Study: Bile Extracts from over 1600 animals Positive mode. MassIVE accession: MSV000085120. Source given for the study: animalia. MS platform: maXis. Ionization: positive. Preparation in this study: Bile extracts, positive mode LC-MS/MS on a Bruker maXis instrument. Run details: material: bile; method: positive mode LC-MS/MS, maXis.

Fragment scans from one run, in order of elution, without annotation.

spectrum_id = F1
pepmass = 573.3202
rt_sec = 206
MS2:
(114.0669 | 74); (120.0847 | 137); (129.0989 | 91); (132.1037 | 74); (141.1013 | 77)
(143.1215 | 63); (156.0784 | 352); (157.1022 | 106); (171.1129 | 57); (183.1167 | 68)
(183.1513 | 56); (187.1035 | 60); (189.1210 | 103); (197.1353 | 57); (201.1251 | 1000)
(202.1265 | 70); (212.0912 | 83); (213.0856 | 104); (214.1243 | 82); (215.1278 | 57)
(217.1125 | 98); (217.1365 | 77); (229.1202 | 701); (229.1552 | 112); (230.1262 | 73)
(230.1600 | 62); (243.1383 | 87); (246.1399 | 110); (255.1351 | 101); (284.1235 | 89)
(284.1603 | 72); (298.1332 | 70); (312.1552 | 56); (328.1930 | 95); (345.2042 | 97)
(467.2192 | 77)
$$$$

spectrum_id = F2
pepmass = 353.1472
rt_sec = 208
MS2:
(110.0750 | 94); (114.0721 | 85); (116.0735 | 47); (120.0843 | 146); (121.0938 | 45)
(129.1050 | 66); (152.0862 | 70); (157.0967 | 43); (157.1324 | 40); (158.0603 | 44)
(195.0895 | 50); (197.1304 | 76); (198.0862 | 64); (201.0931 | 61); (206.1141 | 42)
(210.0972 | 90); (216.1051 | 47); (224.1086 | 82); (225.1156 | 69); (226.1149 | 49)
(233.1361 | 51); (236.1158 | 78); (237.1037 | 72); (238.1222 | 192); (251.1535 | 41)
(264.1027 | 59); (264.1413 | 71); (266.0962 | 52); (269.0997 | 90); (279.1136 | 77)
(279.1447 | 98); (281.1214 | 50); (292.1272 | 48); (309.1589 | 91); (335.1359 | 117)
(353.1470 | 1000)
$$$$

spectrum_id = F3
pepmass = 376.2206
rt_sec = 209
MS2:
(107.0508 | 61); (110.0744 | 133); (114.0690 | 67); (120.0836 | 1000); (121.0893 | 77)
(129.1045 | 208); (136.0557 | 93); (136.0779 | 83); (140.0421 | 74); (142.0818 | 68)
(156.0781 | 87); (158.0942 | 80); (166.0551 | 102); (166.0921 | 107); (172.0344 | 63)
(172.1113 | 76); (175.1183 | 60); (185.1701 | 71); (193.1381 | 67); (195.0780 | 80)
(195.1184 | 76); (201.1237 | 68); (202.1349 | 70); (216.1061 | 60); (217.1343 | 272)
(229.0954 | 101); (229.1487 | 249); (233.1694 | 172); (237.1327 | 120); (254.1508 | 62)
(262.1094 | 60); (263.1368 | 914); (264.0995 | 60); (265.1062 | 77); (265.1626 | 84)
(296.1608 | 76)
$$$$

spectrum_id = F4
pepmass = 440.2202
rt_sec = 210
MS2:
(110.0747 | 166); (114.0693 | 116); (120.0805 | 184); (126.0469 | 91); (129.1027 | 227)
(130.0638 | 103); (136.0723 | 130); (138.0624 | 101); (141.0670 | 86); (143.1209 | 122)
(156.0829 | 144); (166.0612 | 143); (183.1509 | 417); (184.0637 | 153); (184.0765 | 207)
(185.1666 | 198); (199.1061 | 221); (199.1835 | 131); (211.1459 | 261); (212.1101 | 92)
(213.0768 | 122); (213.1554 | 211); (215.1378 | 294); (217.1169 | 247); (226.1150 | 129)
(226.1545 | 99); (229.1541 | 1000); (230.1425 | 129); (231.0970 | 99); (246.1331 | 93)
(255.1156 | 179); (272.1326 | 190); (290.1444 | 85); (328.2279 | 119); (437.2643 | 86)
(440.2217 | 101)
$$$$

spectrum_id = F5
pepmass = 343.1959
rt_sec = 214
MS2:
(103.0551 | 62); (109.0639 | 74); (110.0734 | 140); (114.0701 | 1000); (120.0852 | 101)
(129.1033 | 164); (130.1101 | 63); (137.0450 | 78); (141.0706 | 65); (144.0814 | 63)
(147.0807 | 77); (156.1042 | 65); (167.0840 | 74); (168.0615 | 86); (168.1421 | 80)
(183.1470 | 80); (185.0735 | 79); (185.1674 | 87); (189.0967 | 76); (197.1256 | 78)
(199.0940 | 65); (201.0649 | 93); (201.1071 | 86); (207.1508 | 70); (211.1452 | 67)
(221.1372 | 68); (226.1636 | 115); (228.1047 | 130); (229.1515 | 70); (230.0997 | 65)
(241.1181 | 72); (242.1556 | 66); (245.1272 | 67); (278.1644 | 78); (327.0833 | 125)
(341.2150 | 67)
$$$$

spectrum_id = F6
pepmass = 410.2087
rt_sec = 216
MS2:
(110.0727 | 51); (114.0681 | 60); (120.0842 | 76); (129.1057 | 73); (136.0736 | 45)
(140.0806 | 51); (156.0830 | 40); (185.0936 | 52); (186.0867 | 41); (193.1274 | 46)
(202.1118 | 42); (209.1374 | 56); (217.1408 | 45); (231.1076 | 43); (243.1799 | 59)
(244.1901 | 44); (283.1834 | 47); (285.1189 | 73); (285.1949 | 1000); (286.1985 | 201)
(303.2151 | 59); (410.2097 | 822)
$$$$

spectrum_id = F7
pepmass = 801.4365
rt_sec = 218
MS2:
(189.1276 | 64); (201.1259 | 84); (213.1563 | 132); (214.1188 | 72); (229.1192 | 98)
(231.0649 | 141); (246.1428 | 93); (298.1223 | 71); (316.1489 | 129); (317.1584 | 62)
(328.1858 | 58); (344.1449 | 1000); (345.1520 | 141); (345.2136 | 110); (397.2078 | 114)
(398.1910 | 98); (411.2201 | 107); (412.2096 | 57); (415.2178 | 131); (429.2328 | 348)
(430.2260 | 93); (439.2218 | 70); (443.2116 | 533); (444.2130 | 105); (457.2275 | 272)
(458.2196 | 63); (458.2939 | 61); (500.2292 | 104); (511.2742 | 100); (528.3036 | 331)
(529.3015 | 81); (556.2978 | 275); (557.2533 | 65); (557.2955 | 62); (613.3253 | 82)
(801.4344 | 706)
$$$$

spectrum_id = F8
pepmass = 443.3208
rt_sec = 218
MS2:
(104.1051 | 106); (120.0784 | 284); (136.0755 | 394); (144.0893 | 164); (146.0630 | 122)
(166.0920 | 145); (168.0759 | 106); (171.1491 | 182); (173.1337 | 225); (175.1214 | 115)
(183.1187 | 98); (183.1560 | 118); (185.1286 | 140); (185.1668 | 1000); (186.1745 | 108)
(189.0833 | 103); (198.0883 | 112); (199.1485 | 166); (199.1775 | 241); (200.1311 | 105)
(211.1358 | 117); (213.1605 | 570); (214.1617 | 161); (215.1047 | 115); (218.0961 | 101)
(227.1795 | 219); (229.1537 | 351); (231.1683 | 324); (238.1156 | 105); (241.1338 | 104)
(242.1586 | 119); (272.1717 | 119); (283.1510 | 103); (308.1364 | 140); (406.2126 | 123)
(441.2276 | 125)
$$$$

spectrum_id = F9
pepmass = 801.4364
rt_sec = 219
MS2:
(185.1644 | 62); (189.1258 | 74); (201.0981 | 60); (201.1243 | 128); (213.1593 | 141)
(229.1198 | 202); (231.0630 | 97); (246.1456 | 118); (298.1419 | 77); (316.1185 | 68)
(316.1481 | 94); (328.1868 | 135); (344.1445 | 1000); (345.1449 | 144); (345.2132 | 155)
(397.2070 | 56); (398.1922 | 54); (411.2250 | 114); (412.2111 | 56); (415.2157 | 81)
(429.1814 | 77); (429.2328 | 440); (430.2349 | 110); (443.2120 | 383); (444.2132 | 92)
(457.2279 | 283); (458.2275 | 79); (510.2852 | 50); (511.2632 | 70); (528.2487 | 52)
(528.3028 | 274); (529.3040 | 73); (556.2952 | 218); (557.3031 | 56); (613.3212 | 53)
(801.4296 | 421)
$$$$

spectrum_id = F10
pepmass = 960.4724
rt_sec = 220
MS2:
(155.0852 | 241); (172.1100 | 86); (215.1440 | 84); (217.0839 | 250); (231.0979 | 1000)
(240.1699 | 470); (268.1666 | 337); (302.1475 | 106); (316.1474 | 714); (384.2170 | 162)
(387.2502 | 219); (415.2318 | 249); (416.2344 | 81); (435.2182 | 81); (445.2088 | 100)
(463.2138 | 438); (484.2370 | 115); (498.2550 | 965); (499.2510 | 259); (500.2509 | 125)
(555.3064 | 98); (560.2906 | 99); (583.3167 | 196); (617.2855 | 166); (618.2868 | 90)
(645.3235 | 244); (673.3864 | 85); (702.3380 | 123); (702.3853 | 309); (703.3829 | 140)
(712.3549 | 87); (730.2358 | 87); (730.3809 | 907); (731.3792 | 427); (732.3575 | 98)
(960.4692 | 190)
$$$$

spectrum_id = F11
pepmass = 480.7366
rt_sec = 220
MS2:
(110.0761 | 103); (114.0715 | 70); (116.0767 | 73); (120.0819 | 269); (126.0538 | 73)
(127.0836 | 79); (155.0882 | 157); (156.0575 | 96); (156.0804 | 97); (187.0996 | 70)
(189.0867 | 262); (189.1227 | 70); (199.1888 | 78); (201.1253 | 75); (211.1468 | 75)
(213.0909 | 95); (215.1370 | 164); (217.0524 | 123); (217.0840 | 338); (217.1378 | 77)
(218.0924 | 98); (219.1503 | 146); (229.1552 | 99); (231.0996 | 1000); (232.1097 | 73)
(234.1338 | 70); (237.1301 | 70); (240.1488 | 111); (240.1712 | 125); (245.1322 | 85)
(255.1647 | 78); (268.1608 | 144); (302.1544 | 175); (316.1480 | 271); (332.1401 | 101)
(418.1501 | 98)
$$$$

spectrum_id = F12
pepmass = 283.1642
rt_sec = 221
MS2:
(95.0529 | 47); (110.0614 | 439); (114.0665 | 51); (145.0379 | 55); (150.0919 | 56)
(178.0870 | 90); (178.1117 | 55); (179.0816 | 41); (179.1197 | 110); (185.0710 | 120)
(195.1152 | 1000); (196.1186 | 152); (197.1264 | 86); (206.1680 | 99); (223.1055 | 99)
(241.1236 | 59); (252.1696 | 57)
$$$$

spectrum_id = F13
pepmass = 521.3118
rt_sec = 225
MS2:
(114.0697 | 49); (120.0830 | 286); (121.0870 | 43); (136.0776 | 81); (188.1394 | 130)
(216.1359 | 82); (227.1738 | 47); (229.1522 | 43); (233.1657 | 280); (234.1663 | 74)
(241.1330 | 45); (246.0841 | 40); (261.1578 | 1000); (262.1596 | 83); (263.1315 | 42)
(271.2032 | 45); (279.1649 | 50); (331.2008 | 42); (331.2261 | 110); (407.2256 | 42)
$$$$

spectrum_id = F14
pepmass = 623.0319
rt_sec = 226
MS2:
(125.9931 | 47); (219.1388 | 102); (269.9390 | 41); (274.9337 | 43); (287.9491 | 49)
(289.9451 | 83); (290.9276 | 57); (291.9399 | 54); (331.9522 | 120); (351.9594 | 102)
(352.9477 | 49); (353.9575 | 46); (373.9639 | 43); (393.9682 | 241); (395.9625 | 49)
(413.9746 | 128); (415.9716 | 118); (455.9859 | 204); (457.9817 | 78); (475.9934 | 225)
(477.9857 | 330); (478.9879 | 56); (540.0068 | 1000); (541.0108 | 107); (558.0140 | 347)
(623.0328 | 880)
$$$$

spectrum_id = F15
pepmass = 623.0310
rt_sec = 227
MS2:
(219.1361 | 61); (269.9367 | 50); (287.9460 | 55); (289.9421 | 72); (290.9276 | 49)
(291.9381 | 50); (309.9501 | 43); (329.9612 | 46); (331.9524 | 141); (349.9626 | 41)
(351.9574 | 109); (353.9541 | 54); (373.9597 | 57); (393.9696 | 246); (395.9690 | 55)
(413.9771 | 146); (414.9649 | 41); (415.9710 | 111); (455.9875 | 211); (457.9805 | 65)
(475.9943 | 230); (477.9881 | 375); (478.9922 | 59); (540.0063 | 1000); (541.0081 | 136)
(558.0162 | 303); (623.0306 | 912)
$$$$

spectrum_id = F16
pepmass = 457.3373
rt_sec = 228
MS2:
(114.0706 | 52); (132.0949 | 70); (136.0626 | 50); (144.0832 | 76); (148.0772 | 56)
(157.1038 | 47); (166.0862 | 76); (179.1174 | 55); (181.1462 | 47); (183.1564 | 79)
(184.0699 | 93); (185.0780 | 50); (185.0990 | 77); (185.1665 | 386); (187.0972 | 50)
(187.1462 | 51); (194.1225 | 48); (199.1161 | 63); (199.1369 | 92); (199.1812 | 1000)
(207.1080 | 48); (211.1465 | 64); (213.1577 | 136); (214.1053 | 57); (226.0935 | 61)
(227.1783 | 424); (228.1293 | 60); (228.1754 | 52); (229.1603 | 121); (230.1591 | 48)
(231.1632 | 100); (243.1290 | 62); (245.1859 | 83); (253.1647 | 61); (268.1077 | 61)
(283.1570 | 64)
$$$$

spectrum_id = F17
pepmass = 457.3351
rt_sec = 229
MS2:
(110.0755 | 99); (114.0706 | 111); (120.0554 | 78); (126.0199 | 98); (129.1047 | 149)
(136.0742 | 75); (140.0827 | 93); (161.1183 | 73); (166.0968 | 76); (170.0611 | 82)
(179.0864 | 84); (181.0552 | 84); (181.1034 | 134); (183.1157 | 105); (183.1541 | 146)
(185.1035 | 79); (185.1652 | 750); (199.1811 | 1000); (200.1819 | 192); (211.1452 | 133)
(213.1612 | 611); (214.1602 | 88); (215.1458 | 136); (217.1347 | 79); (225.1031 | 78)
(227.1751 | 561); (228.1776 | 89); (229.1557 | 209); (230.1651 | 82); (231.1697 | 207)
(232.1732 | 126); (245.1808 | 301); (248.1375 | 94); (253.0958 | 82); (325.2218 | 74)
(393.1808 | 80)
$$$$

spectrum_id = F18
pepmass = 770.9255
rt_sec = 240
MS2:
(188.1121 | 44); (208.0705 | 45); (229.1538 | 48); (253.1565 | 49); (286.1772 | 50)
(317.2333 | 61); (335.1774 | 46); (335.2388 | 344); (336.2369 | 92); (337.2611 | 114)
(353.2356 | 120); (354.2362 | 45); (371.2535 | 61); (460.2527 | 374); (461.2560 | 150)
(462.2650 | 423); (463.2691 | 108); (464.2542 | 61); (476.2716 | 53); (478.2621 | 1000)
(479.2007 | 46); (479.2585 | 274); (480.2720 | 248); (481.2440 | 47); (481.2878 | 74)
(496.1516 | 47); (496.2704 | 953); (497.2792 | 342); (498.2764 | 229); (499.2916 | 55)
(514.1041 | 51); (514.2839 | 579); (515.2850 | 211); (516.2871 | 120); (536.2548 | 64)
(537.2763 | 50)
$$$$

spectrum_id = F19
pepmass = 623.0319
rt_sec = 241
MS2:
(269.9368 | 47); (287.9459 | 40); (289.9452 | 51); (291.9404 | 44); (331.9516 | 107)
(333.9498 | 43); (351.9586 | 85); (353.9554 | 62); (393.9686 | 221); (413.9739 | 131)
(415.9743 | 136); (455.9888 | 191); (457.9801 | 72); (475.9909 | 234); (477.9879 | 396)
(478.9844 | 53); (540.0056 | 991); (541.0086 | 116); (558.0180 | 345); (559.0211 | 43)
(623.0316 | 1000)
$$$$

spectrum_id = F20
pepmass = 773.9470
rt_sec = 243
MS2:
(337.2513 | 160); (462.2656 | 1000); (463.2685 | 298); (464.2665 | 83); (480.2761 | 419)
(481.2795 | 127); (498.2867 | 287); (499.2903 | 88); (516.2968 | 107)
$$$$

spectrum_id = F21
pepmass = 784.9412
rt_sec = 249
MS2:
(337.2506 | 149); (338.2549 | 50); (413.2661 | 79); (462.2664 | 978); (463.2721 | 298)
(464.2666 | 86); (480.2757 | 418); (481.2794 | 113); (482.2817 | 48); (498.2897 | 209)
(499.2913 | 63); (502.2562 | 91); (516.2966 | 94); (520.2706 | 227); (521.2684 | 66)
(538.1550 | 58); (538.2795 | 1000); (539.2840 | 299); (540.2780 | 134)
$$$$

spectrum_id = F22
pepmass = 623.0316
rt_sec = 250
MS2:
(269.9374 | 43); (287.9491 | 49); (289.9434 | 59); (291.9385 | 48); (331.9535 | 106)
(333.9486 | 41); (351.9584 | 75); (353.9566 | 46); (373.9650 | 46); (393.9699 | 224)
(413.9779 | 155); (415.9725 | 138); (455.9861 | 195); (457.9831 | 60); (475.9918 | 221)
(477.9888 | 395); (478.9818 | 42); (540.0054 | 965); (541.0090 | 116); (558.0182 | 322)
(623.0324 | 1000)
$$$$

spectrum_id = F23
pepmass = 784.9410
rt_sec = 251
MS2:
(337.2534 | 173); (338.2511 | 48); (395.2554 | 41); (413.2635 | 61); (462.2661 | 964)
(463.2696 | 293); (464.2649 | 95); (480.2760 | 415); (481.2797 | 119); (482.2779 | 44)
(498.2854 | 248); (499.2919 | 55); (502.2585 | 86); (516.2979 | 60); (520.2697 | 209)
(521.2714 | 72); (538.2806 | 1000); (539.2111 | 43); (539.2848 | 320); (540.2877 | 92)
$$$$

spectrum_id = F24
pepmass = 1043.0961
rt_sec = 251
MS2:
(337.2524 | 43); (462.2667 | 748); (463.2677 | 228); (464.2679 | 62); (480.2761 | 815)
(481.2815 | 235); (482.2761 | 72); (498.2877 | 1000); (499.2900 | 285); (500.2870 | 118)
(516.2963 | 623); (517.3021 | 222); (518.2963 | 65); (520.2714 | 67); (533.3304 | 109)
(538.2789 | 799); (539.2849 | 217); (540.2845 | 71); (1031.5968 | 765); (1032.5992 | 453)
(1033.5996 | 238); (1034.5923 | 81)
$$$$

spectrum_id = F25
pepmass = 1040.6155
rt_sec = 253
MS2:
(337.2524 | 64); (462.2661 | 902); (463.2664 | 261); (464.2611 | 105); (465.2657 | 54)
(480.2762 | 905); (481.2826 | 282); (482.2743 | 102); (483.2807 | 43); (498.2003 | 75)
(498.2876 | 1000); (499.2907 | 276); (500.2903 | 100); (501.2869 | 45); (516.2972 | 651)
(517.2978 | 215); (518.3066 | 73); (520.2705 | 83); (533.3221 | 125); (534.3312 | 42)
(538.2794 | 957); (539.2849 | 245); (540.2772 | 95); (1013.5892 | 47); (1031.5927 | 813)
(1032.5973 | 485); (1033.5947 | 221); (1034.5914 | 69)
$$$$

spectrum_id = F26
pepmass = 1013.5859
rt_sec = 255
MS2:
(337.2507 | 162); (462.2671 | 1000); (463.2704 | 287); (464.2713 | 82); (480.2744 | 375)
(481.2831 | 124); (498.2896 | 205); (499.2910 | 60); (516.2961 | 61)
$$$$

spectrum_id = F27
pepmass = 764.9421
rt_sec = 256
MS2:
(337.2502 | 210); (338.2593 | 86); (462.2654 | 1000); (463.2728 | 314); (464.2672 | 113)
(480.2779 | 465); (481.2778 | 121); (498.2854 | 226); (499.2871 | 64); (516.2949 | 65)
$$$$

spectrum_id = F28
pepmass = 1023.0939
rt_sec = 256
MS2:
(337.2485 | 43); (462.2652 | 874); (463.2689 | 300); (464.2703 | 53); (480.2759 | 888)
(481.2733 | 230); (482.2876 | 86); (498.2869 | 1000); (499.2873 | 284); (500.2891 | 124)
(501.2897 | 44); (516.1959 | 49); (516.2999 | 536); (517.2987 | 150); (518.2972 | 51)
(1013.5863 | 177); (1014.5976 | 109); (1015.5953 | 43); (1016.5599 | 48)
$$$$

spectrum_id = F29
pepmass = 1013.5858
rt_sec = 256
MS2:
(337.2521 | 183); (338.2541 | 42); (462.2664 | 1000); (463.2709 | 317); (464.2690 | 81)
(480.2790 | 435); (481.2807 | 113); (498.2856 | 180); (499.2875 | 61); (516.3028 | 46)
$$$$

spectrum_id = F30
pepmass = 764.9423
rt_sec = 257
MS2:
(319.2388 | 43); (337.2527 | 180); (338.2523 | 54); (462.2654 | 1000); (463.2696 | 320)
(464.2657 | 93); (480.2755 | 409); (481.2758 | 132); (498.2858 | 242); (499.2882 | 68)
(516.2983 | 92)
$$$$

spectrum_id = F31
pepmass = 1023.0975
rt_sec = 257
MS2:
(337.2528 | 88); (462.2638 | 861); (463.2646 | 277); (464.2669 | 124); (480.2771 | 1000)
(481.2817 | 300); (482.2710 | 130); (483.2831 | 52); (498.2852 | 974); (499.2918 | 392)
(500.2850 | 88); (516.3001 | 637); (517.3040 | 286); (518.2976 | 51); (538.2681 | 58)
(1013.4736 | 43); (1013.5969 | 203); (1014.5916 | 108); (1015.5867 | 61)
$$$$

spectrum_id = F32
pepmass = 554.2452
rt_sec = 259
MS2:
(104.1138 | 15); (111.0912 | 12); (114.0654 | 16); (148.0051 | 42); (155.0809 | 11)
(180.0757 | 13); (184.0725 | 58); (185.0889 | 14); (187.1496 | 11); (223.1438 | 24)
(225.0341 | 14); (228.1458 | 15); (266.0935 | 17); (268.0679 | 14); (296.2212 | 11)
(337.2577 | 11); (377.2357 | 27); (378.2339 | 12); (395.2573 | 28); (413.2614 | 28)
(462.2623 | 14); (481.2862 | 12); (484.2369 | 31); (500.2152 | 36); (502.2556 | 38)
(518.2245 | 48); (520.2717 | 21); (536.0908 | 14); (536.2346 | 100); (537.1670 | 11)
(537.2454 | 18); (538.2050 | 15); (538.2869 | 42); (539.2826 | 30); (552.1907 | 15)
(554.2456 | 1000)
$$$$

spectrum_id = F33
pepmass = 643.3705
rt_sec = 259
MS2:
(109.1033 | 60); (121.1084 | 66); (137.0391 | 73); (144.1046 | 65); (146.0934 | 1000)
(199.1503 | 67); (199.1849 | 61); (208.0666 | 78); (239.1407 | 68); (252.1442 | 62)
(284.1950 | 156); (319.2473 | 83); (337.2475 | 101); (462.2649 | 149); (463.2442 | 62)
(463.2781 | 77); (464.1682 | 62); (482.3372 | 401); (483.3319 | 81); (500.3483 | 218)
(518.3600 | 268); (518.4424 | 67); (519.3514 | 168); (520.3839 | 64); (536.2586 | 65)
(554.2620 | 192); (555.2312 | 64); (607.3246 | 236); (607.3583 | 179); (608.3613 | 248)
(609.3455 | 74); (625.2952 | 91); (625.3566 | 309); (626.3367 | 82); (641.3702 | 76)
(643.3781 | 265)
$$$$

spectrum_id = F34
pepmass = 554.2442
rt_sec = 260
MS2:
(114.0708 | 17); (126.0234 | 18); (148.0026 | 106); (159.1206 | 17); (169.1059 | 17)
(184.0743 | 60); (211.1471 | 16); (213.1608 | 16); (224.1687 | 19); (226.1565 | 21)
(226.1839 | 22); (239.1766 | 20); (250.1579 | 17); (282.1493 | 16); (337.2529 | 36)
(377.2262 | 27); (395.2564 | 25); (397.2990 | 18); (413.2654 | 35); (414.2646 | 19)
(427.2678 | 16); (462.2663 | 27); (484.2403 | 55); (500.1961 | 36); (502.2632 | 55)
(518.2121 | 40); (520.2063 | 26); (520.2623 | 30); (536.1855 | 43); (536.2408 | 109)
(537.2392 | 39); (538.2513 | 33); (538.2861 | 30); (539.2540 | 18); (539.2901 | 31)
(554.2439 | 1000)
$$$$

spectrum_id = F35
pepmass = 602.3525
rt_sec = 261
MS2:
(95.0869 | 135); (107.0927 | 172); (109.1010 | 103); (110.0803 | 94); (121.0608 | 108)
(122.0736 | 99); (131.0334 | 128); (135.0856 | 148); (137.1332 | 172); (141.0191 | 135)
(145.1059 | 123); (149.1303 | 132); (162.1156 | 112); (163.1454 | 210); (165.1656 | 182)
(173.1398 | 116); (184.0724 | 137); (205.2002 | 179); (219.2050 | 192); (223.2080 | 104)
(226.1713 | 128); (229.1851 | 95); (237.1625 | 129); (247.2032 | 197); (265.2152 | 444)
(266.2138 | 93); (340.2456 | 92); (349.2350 | 394); (350.2330 | 222); (367.2506 | 380)
(368.2490 | 165); (426.3193 | 1000); (427.3217 | 217); (428.3090 | 98); (462.2642 | 142)
(602.3527 | 843)
$$$$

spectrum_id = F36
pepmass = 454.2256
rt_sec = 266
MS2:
(105.0748 | 69); (108.0178 | 68); (109.1038 | 109); (114.0681 | 122); (126.0209 | 287)
(134.0998 | 69); (147.1180 | 66); (149.0798 | 63); (159.1131 | 69); (164.1194 | 61)
(165.0927 | 1000); (166.0983 | 187); (169.0870 | 68); (171.0641 | 65); (171.1173 | 63)
(177.0888 | 73); (177.1360 | 83); (187.1096 | 122); (190.0914 | 78); (191.1116 | 70)
(199.1129 | 168); (203.1108 | 381); (203.1456 | 63); (205.1232 | 150); (206.1249 | 60)
(213.1682 | 66); (217.1269 | 86); (218.1293 | 60); (233.1124 | 81); (235.1158 | 91)
(280.0789 | 63); (303.2188 | 61); (311.1985 | 65); (329.1139 | 70); (329.2081 | 221)
(417.2225 | 88)
$$$$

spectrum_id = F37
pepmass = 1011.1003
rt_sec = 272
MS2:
(462.2670 | 101); (464.2799 | 1000); (465.2818 | 293); (466.2774 | 90); (480.2736 | 101)
(482.2907 | 457); (483.2953 | 116); (498.2886 | 79); (500.3044 | 175); (501.3050 | 52)
(504.2762 | 90); (516.2999 | 50); (522.2842 | 835); (523.2876 | 249); (524.2863 | 84)
(999.6014 | 85); (1000.6104 | 50)
$$$$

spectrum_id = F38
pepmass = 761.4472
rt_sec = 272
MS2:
(339.2668 | 48); (464.2796 | 1000); (465.2848 | 369); (466.2834 | 107); (482.2910 | 128)
(483.2906 | 47); (486.2625 | 265); (487.2656 | 82); (504.2740 | 264); (505.2770 | 84)
(522.2836 | 531); (523.2873 | 169); (524.2810 | 63)
$$$$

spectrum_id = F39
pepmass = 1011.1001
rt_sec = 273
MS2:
(462.2612 | 94); (464.2807 | 1000); (465.2827 | 276); (466.2827 | 90); (480.2749 | 86)
(482.2930 | 447); (483.2944 | 107); (498.2825 | 79); (500.3018 | 146); (501.3063 | 58)
(504.2752 | 71); (516.2952 | 54); (522.2857 | 716); (523.2871 | 263); (524.2836 | 84)
(999.6080 | 89); (1000.6038 | 57)
$$$$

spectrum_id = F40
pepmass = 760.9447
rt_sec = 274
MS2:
(462.2638 | 50); (464.2809 | 1000); (465.2838 | 302); (466.2800 | 72); (482.2914 | 177)
(483.2920 | 46); (486.2628 | 207); (487.2697 | 66); (504.2739 | 242); (505.2785 | 78)
(522.2853 | 544); (523.2880 | 157); (524.2875 | 62)
$$$$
